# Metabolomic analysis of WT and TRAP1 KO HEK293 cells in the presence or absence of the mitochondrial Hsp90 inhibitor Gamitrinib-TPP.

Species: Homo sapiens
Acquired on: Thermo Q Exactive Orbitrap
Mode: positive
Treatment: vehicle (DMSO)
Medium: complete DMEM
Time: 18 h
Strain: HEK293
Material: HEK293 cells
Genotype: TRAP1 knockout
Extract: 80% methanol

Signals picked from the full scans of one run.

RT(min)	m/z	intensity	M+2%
2.17	284.185	1.5e5	-
2.17	701.559	8.0e4	-
2.17	312.238	6.6e4	-
2.17	356.264	4.7e4	-
2.17	326.254	3.6e4	-
2.17	84.057	3.4e4	-
2.17	295.211	2.0e4	-
2.17	148.060	1.7e4	-
2.19	703.574	1.5e5	17
2.19	316.212	8.8e4	-
2.19	675.543	3.6e4	-
2.19	309.227	2.6e4	-
2.19	250.178	2.6e4	-
2.19	127.112	2.2e4	-
2.19	729.590	2.2e4	-
2.19	229.199	1.9e4	-
2.19	139.075	1.8e4	-
2.19	129.054	1.8e4	-
2.21	298.222	1.9e5	-
2.21	342.249	5.0e4	-
2.21	281.196	4.1e4	-
2.21	268.212	3.4e4	-
2.21	192.138	2.9e4	-
2.21	123.080	2.8e4	-
2.21	181.122	1.7e4	-
2.23	251.185	7.6e4	-
2.23	244.119	1.8e4	-
2.25	237.170	1.4e5	10
2.25	254.196	9.0e4	-
2.25	207.159	4.4e4	-
2.25	225.196	1.8e4	-
2.28	178.035	3.0e4	-
2.28	224.185	2.1e4	-
2.30	193.143	8.2e4	-
2.30	284.206	3.0e4	-
2.30	210.170	2.7e4	-
2.30	672.910	2.4e4	-
2.30	115.075	1.7e4	-
2.30	155.107	1.7e4	-
2.32	240.180	7.2e4	-
2.32	223.154	7.1e4	-
2.32	628.382	5.8e4	-
2.32	152.071	3.2e4	-
2.32	716.435	2.6e4	-
2.32	694.924	2.5e4	-
2.34	273.091	4.8e4	-
2.34	650.897	2.7e4	-
2.34	652.411	2.5e4	-
2.34	260.168	2.3e4	-
2.34	738.448	2.3e4	-
2.34	692.406	2.1e4	-
2.34	696.437	1.6e4	-
2.36	606.369	5.0e4	-
2.36	170.129	4.2e4	-
2.36	672.408	4.0e4	-
2.36	608.385	3.9e4	-
2.36	258.279	2.1e4	-
2.38	196.154	5.0e4	-
2.38	562.343	3.8e4	-
2.38	694.421	2.9e4	-
2.38	648.380	2.7e4	-
2.38	604.354	2.5e4	-
2.38	304.284	1.7e4	-
2.41	179.128	1.0e5	-
2.41	564.359	5.7e4	-
2.41	246.152	5.5e4	-
2.41	179.064	5.4e4	-
2.41	584.356	4.7e4	-
2.41	540.832	1.6e4	-
2.43	152.107	1.5e5	-
2.43	520.333	8.6e4	-
2.43	650.396	4.6e4	-
2.43	434.339	3.9e4	-
2.43	560.328	2.7e4	-
2.43	480.345	2.1e4	-
2.43	524.372	1.8e4	-
2.45	476.306	1.1e5	-
2.45	522.356	4.6e4	-
2.45	518.318	2.8e4	-
2.45	196.133	2.6e4	-
2.45	516.302	2.5e4	-
2.47	432.280	1.4e5	-
2.47	382.243	1.2e5	-
2.47	308.206	3.2e4	-
2.47	540.330	3.0e4	-
2.47	313.162	2.0e4	-
2.50	456.280	1.6e4	-
2.52	388.254	1.8e5	-
2.52	412.254	6.8e4	-
2.54	230.248	1.2e5	-
2.54	117.102	2.1e4	-
2.54	544.339	1.7e4	-
2.54	472.275	1.7e4	-
2.56	344.228	1.9e5	-
2.56	338.217	6.8e4	-
2.56	496.340	5.9e4	-
2.59	368.228	1.9e5	-
2.59	370.295	2.2e4	-
2.59	327.201	1.7e4	-
2.59	373.183	1.6e4	-
2.61	494.324	2.2e4	-
2.61	121.974	2.1e4	-
2.65	300.202	1.5e5	-
2.65	283.175	5.3e4	-
2.65	265.129	1.7e4	-
2.67	307.175	3.1e4	-
2.70	181.028	2.3e5	-
2.70	324.201	2.0e5	-
2.70	272.131	7.7e4	-
2.70	329.157	4.1e4	-
2.70	343.295	3.4e4	-
2.72	186.112	3.6e4	-
2.72	261.131	3.0e4	-
2.74	256.175	1.4e5	-
2.74	354.212	5.6e4	-
2.76	239.149	1.6e5	-
2.76	114.087	2.0e4	-
2.76	331.205	1.9e4	-
2.79	142.061	1.8e4	-
2.81	144.048	4.6e4	-
2.81	235.098	2.3e4	-
2.83	204.105	3.8e4	-
2.83	517.331	2.9e4	-
2.83	174.149	2.4e4	-
2.83	115.088	1.9e4	-
2.85	227.175	1.2e5	-
2.85	265.112	4.7e4	-
2.88	310.186	1.3e5	-
2.88	280.175	3.6e4	-
2.88	315.141	2.8e4	-
2.88	263.149	2.4e4	-
2.88	152.082	2.4e4	-
2.88	285.131	1.8e4	-
2.90	217.104	6.5e4	-
2.90	82.945	2.7e4	-
2.90	293.159	2.0e4	-
2.90	204.083	1.7e4	-
2.92	212.149	8.5e4	-
2.94	198.053	2.6e5	-
2.94	252.123	6.5e4	-
2.94	244.034	5.4e4	-
2.94	172.097	4.9e4	-
2.94	203.008	2.9e4	-
2.96	239.079	2.3e4	-
2.96	327.148	2.1e4	-
2.99	353.048	3.7e4	-
3.01	150.055	2.3e4	-
3.03	182.081	2.0e4	-
3.03	376.897	1.6e4	-
3.05	249.134	8.0e4	-
3.05	271.115	7.2e4	-
3.05	266.160	7.1e4	-
3.05	279.170	2.4e4	-
3.08	134.081	2.5e4	-
3.10	244.191	1.7e5	-
3.10	213.052	2.1e4	-
3.10	311.152	2.0e4	-
3.12	173.078	2.2e5	-
3.12	168.123	2.0e5	-
3.12	226.180	1.0e5	-
3.12	266.172	7.0e4	-
3.12	245.186	5.5e4	-
3.12	190.090	4.7e4	-
3.12	133.086	2.4e4	-
3.12	236.095	2.3e4	-
3.14	225.135	8.1e4	-
3.14	450.321	3.2e4	-
3.14	288.217	2.5e4	-
3.14	432.310	2.0e4	-
3.17	125.084	3.5e4	-
3.17	153.063	3.1e4	-
3.17	230.175	2.7e4	-
3.17	212.164	1.9e4	-
3.17	174.938	1.7e4	-
3.17	467.348	1.6e4	-
3.19	241.017	2.1e4	-
3.21	199.991	8.3e4	-
3.21	158.964	5.3e4	-
3.21	130.061	1.6e4	-
3.28	147.053	2.7e4	-
3.34	181.015	2.0e4	-
3.36	100.112	7.3e4	-
3.36	300.092	5.1e4	-
3.41	175.034	1.5e5	-
3.41	216.061	5.5e4	-
3.41	181.108	5.1e4	-
3.41	338.051	1.6e4	-
3.43	191.008	3.4e4	-
3.45	204.123	6.2e4	-
3.45	215.027	2.3e4	-
3.45	257.037	1.5e4	-
3.47	120.048	7.0e4	-
3.54	115.050	1.6e4	-
3.56	127.073	2.3e5	-
3.56	113.046	4.2e4	-
3.58	112.062	1.3e5	-
3.58	127.061	4.0e4	-
3.58	124.052	2.3e4	-
3.58	104.107	2.0e4	-
3.58	146.060	1.8e4	-
3.58	85.040	1.6e4	-
3.61	87.055	1.9e4	-
3.65	123.059	1.5e4	-
3.67	125.060	1.6e4	-
3.74	161.092	2.9e4	-
3.83	237.134	1.8e4	-
3.92	168.090	3.1e4	-
3.96	98.071	2.3e4	-
3.96	139.061	1.9e4	-
3.99	139.098	2.0e4	-
4.03	197.103	2.8e4	-
4.08	260.185	4.4e4	-
4.08	203.183	2.7e4	-
4.12	100.039	7.2e4	-
4.14	126.066	2.3e5	-
4.19	134.060	2.2e5	-
4.23	188.092	1.6e4	-
4.25	264.099	2.2e4	-
4.32	263.096	1.5e5	-
4.32	302.196	7.1e4	-
4.32	170.071	4.1e4	-
4.34	440.054	3.1e4	-
4.34	456.985	3.0e4	-
4.34	170.068	2.9e4	-
4.34	170.095	1.8e4	-
4.34	537.166	1.6e4	-
4.36	135.063	4.3e4	-
4.36	192.063	3.9e4	-
4.36	135.066	3.7e4	-
4.36	195.081	2.7e4	-
4.36	150.078	2.3e4	-
4.36	153.052	2.3e4	-
4.36	128.045	2.0e4	-
4.36	149.082	1.8e4	-
4.36	129.041	1.6e4	-
4.38	151.061	5.4e4	-
4.38	415.001	5.0e4	-
4.38	153.077	1.6e4	-
4.41	399.027	1.8e5	-
4.43	79.029	2.1e5	-
4.43	283.122	1.4e5	-
4.43	196.077	1.1e5	7
4.43	213.092	7.6e4	-
4.43	124.076	7.3e4	-
4.43	355.063	6.6e4	-
4.43	171.078	6.6e4	-
4.43	484.004	2.5e4	-
4.43	274.055	2.2e4	-
4.45	193.097	2.9e4	-
4.45	374.171	2.1e4	-
4.45	208.108	1.8e4	-
4.49	208.064	4.9e4	-
4.54	151.073	2.8e4	-
4.54	108.056	2.4e4	-
4.54	100.050	2.0e4	-
4.54	80.037	1.9e4	-
4.54	190.053	1.6e4	-
4.56	126.077	7.0e4	-
4.56	161.018	6.3e4	-
4.56	111.067	3.5e4	-
4.60	176.092	1.8e4	-
4.60	202.045	1.7e4	-
4.63	150.055	1.2e5	-
4.63	180.088	1.7e4	-
4.65	166.117	1.7e4	-
4.67	79.029	2.1e5	-
4.67	248.170	3.1e4	-
4.67	147.053	2.7e4	-
4.74	247.166	2.6e5	-
4.78	162.058	1.7e4	-
4.94	246.157	4.1e4	-
4.94	246.187	1.6e4	-
4.96	187.096	2.3e4	-
4.98	268.152	8.8e4	-
5.03	366.917	3.5e4	-
5.03	246.159	3.2e4	-
5.05	217.986	5.0e4	-
5.07	128.057	1.7e4	-
5.10	140.057	2.2e4	-
5.12	206.118	3.7e4	-
5.12	165.925	2.5e4	-
5.16	180.102	5.3e4	-
5.19	215.970	2.8e4	-
5.23	118.123	1.6e4	-
5.23	189.113	1.6e4	-
5.25	244.154	1.1e5	-
5.30	240.102	1.1e5	-
5.32	88.087	1.9e4	-
5.37	236.033	6.2e4	-
5.37	174.055	2.3e4	-
5.37	177.135	1.6e4	-
5.41	150.112	8.3e4	-
5.46	251.077	3.4e4	-
5.46	224.029	2.1e4	-
5.48	273.059	1.9e4	-
5.55	173.081	2.6e4	-
5.57	233.152	3.8e4	-
5.59	254.136	1.3e5	-
5.59	268.104	2.4e4	-
5.64	232.164	4.4e4	-
5.64	123.941	2.3e4	-
5.64	85.028	2.0e4	-
5.68	137.065	6.8e4	-
5.70	192.944	1.6e4	-
5.75	137.059	2.4e4	-
5.86	123.092	7.0e4	-
5.88	148.043	2.2e4	-
5.88	229.155	1.9e4	-
5.91	114.062	4.0e4	-
5.93	407.888	1.5e4	-
5.97	114.060	2.0e4	-
5.97	271.092	2.0e4	-
5.97	228.123	1.6e4	-
6.00	152.022	9.2e4	-
6.00	177.075	5.4e4	-
6.00	173.114	4.4e4	-
6.00	172.119	3.5e4	-
6.02	115.063	6.9e4	-
6.02	86.071	1.5e4	-
6.04	158.030	2.0e4	-
6.06	166.072	6.3e4	-
6.09	147.959	2.2e4	-
6.11	267.109	6.6e4	-
6.17	197.128	3.0e4	-
6.17	192.102	2.2e4	-
6.20	115.087	4.0e4	-
6.22	321.913	3.2e4	-
6.24	85.028	6.9e4	-
6.24	162.112	1.7e4	-
6.24	225.029	1.6e4	-
6.26	285.082	1.8e4	-
6.26	218.102	1.7e4	-
6.28	443.898	2.3e4	-
6.28	93.045	1.8e4	-
6.28	102.066	1.7e4	-
6.31	218.115	4.1e4	-
6.31	218.169	3.8e4	-
6.31	232.049	2.2e4	-
6.31	213.931	2.1e4	-
6.31	164.143	1.7e4	-
6.31	204.123	1.6e4	-
6.33	218.156	8.3e4	-
6.33	189.073	4.7e4	-
6.33	219.131	3.6e4	-
6.33	304.899	2.9e4	-
6.33	146.926	2.3e4	-
6.33	213.160	2.1e4	-
6.33	182.190	1.9e4	-
6.33	234.117	1.9e4	-
6.33	222.074	1.9e4	-
6.35	219.136	2.4e5	-
6.35	126.066	4.6e4	-
6.35	242.113	3.7e4	-
6.35	304.008	3.1e4	-
6.35	323.909	2.6e4	-
6.35	380.868	2.2e4	-
6.35	404.913	1.9e4	-
6.37	85.028	1.3e5	-
6.37	189.123	3.0e4	-
6.37	202.944	1.8e4	-
6.37	345.926	1.7e4	-
6.39	159.065	1.3e5	-
6.39	233.113	1.2e5	-
6.39	256.094	7.7e4	-
6.39	181.047	4.3e4	-
6.39	250.891	2.1e4	-
6.39	202.969	1.8e4	-
6.39	153.102	1.6e4	-
6.41	146.117	6.0e4	-
6.41	180.099	4.3e4	-
6.41	444.894	3.8e4	-
6.41	234.918	3.7e4	-
6.41	218.165	2.7e4	-
6.41	365.920	2.2e4	-
6.41	363.936	2.2e4	-
6.41	202.107	1.6e4	-
6.43	199.181	5.1e4	-
6.43	152.070	4.4e4	-
6.46	338.884	3.2e4	-
6.46	215.139	2.9e4	-
6.46	344.892	2.2e4	-
6.46	263.031	2.1e4	-
6.46	225.083	1.8e4	-
6.46	173.165	1.8e4	-
6.46	150.128	1.8e4	-
6.46	324.907	1.8e4	-
6.46	215.077	1.7e4	-
6.48	144.927	2.1e5	-
6.48	241.154	5.5e4	-
6.48	160.901	3.3e4	-
6.48	316.080	2.0e4	-
6.50	226.988	3.1e4	-
6.50	278.903	2.6e4	-
6.52	220.971	3.0e4	-
6.52	184.057	2.6e4	-
6.54	322.910	1.1e5	-
6.54	184.920	4.0e4	-
6.54	241.060	3.8e4	-
6.54	159.028	1.9e4	-
6.54	250.949	1.9e4	-
